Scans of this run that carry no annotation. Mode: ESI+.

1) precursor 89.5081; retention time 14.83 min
strong (>30%): 87.0054
medium (5-30%): 78.0010 86.0077

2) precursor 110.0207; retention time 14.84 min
strong (>30%): 87.0055 96.0104 99.0140
medium (5-30%): 78.0004 86.0079 98.0150
weak (<5%): 95.0127

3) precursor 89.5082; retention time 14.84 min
strong (>30%): 87.0054
medium (5-30%): 78.0008 86.0075

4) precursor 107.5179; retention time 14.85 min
strong (>30%): 86.0076 95.0128
medium (5-30%): 75.0107 77.0030 80.0215 81.9992 87.0026 93.0231 96.0125 97.9489

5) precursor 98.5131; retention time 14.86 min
strong (>30%): 87.0054 96.0101
medium (5-30%): 78.0006 86.0074 88.0046

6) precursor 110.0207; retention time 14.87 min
strong (>30%): 87.0056 96.0103 99.0142
medium (5-30%): 78.0010 86.0071 99.9490
weak (<5%): 105.0154

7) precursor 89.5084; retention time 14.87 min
strong (>30%): 87.0057
medium (5-30%): 78.0008 86.0071

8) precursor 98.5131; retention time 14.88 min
strong (>30%): 87.0055 96.0101
medium (5-30%): 78.0004 90.9486 95.0126 97.0104
weak (<5%): 86.0062

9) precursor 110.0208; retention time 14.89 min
strong (>30%): 87.0056 96.0105 99.0141
medium (5-30%): 78.0006 86.0073 95.0129 98.0156 99.9479 105.0162
weak (<5%): 97.0104

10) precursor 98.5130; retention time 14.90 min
strong (>30%): 87.0055 96.0110
medium (5-30%): 78.0005 86.0076 97.0115
weak (<5%): 90.9485

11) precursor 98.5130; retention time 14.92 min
strong (>30%): 87.0057 96.0105
medium (5-30%): 78.0008 95.0134 97.0081
weak (<5%): 82.9978 86.0092 88.0068 90.9483

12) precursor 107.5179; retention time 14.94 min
strong (>30%): 86.0077 93.0222 95.0120
medium (5-30%): 77.0035 84.0163 87.0095 88.0262 88.9532 97.9519 99.0137

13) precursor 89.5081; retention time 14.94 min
strong (>30%): 87.0055
medium (5-30%): 78.0008 86.0074

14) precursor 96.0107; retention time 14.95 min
strong (>30%): 87.0061
medium (5-30%): 78.0004 86.0084 96.0106

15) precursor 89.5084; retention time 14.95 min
strong (>30%): 87.0059
medium (5-30%): 78.0003 86.0085

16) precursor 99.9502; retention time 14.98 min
strong (>30%): 87.0057 96.0104
medium (5-30%): 78.0010 90.9495 99.9488

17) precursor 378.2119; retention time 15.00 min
strong (>30%): 335.1662 337.1839 355.1917 356.1982
medium (5-30%): 91.0551 188.0265 189.0089 315.1554 321.8720 336.1685

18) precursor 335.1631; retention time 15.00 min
strong (>30%): 204.8874 281.9082 291.8979 335.1660
medium (5-30%): 240.9096 246.8989 263.8990 264.9082 309.9095 333.2706

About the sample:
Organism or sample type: Mus musculus
Mass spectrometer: maXis
Material: feces
Method: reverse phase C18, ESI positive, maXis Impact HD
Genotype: wild type
Health: obese only
Antibiotics: none
Strain: C57Bl/6
Time: 6 months
Treatment: high-fat diet
Extract: ethanol-water (9:1)
Dataset: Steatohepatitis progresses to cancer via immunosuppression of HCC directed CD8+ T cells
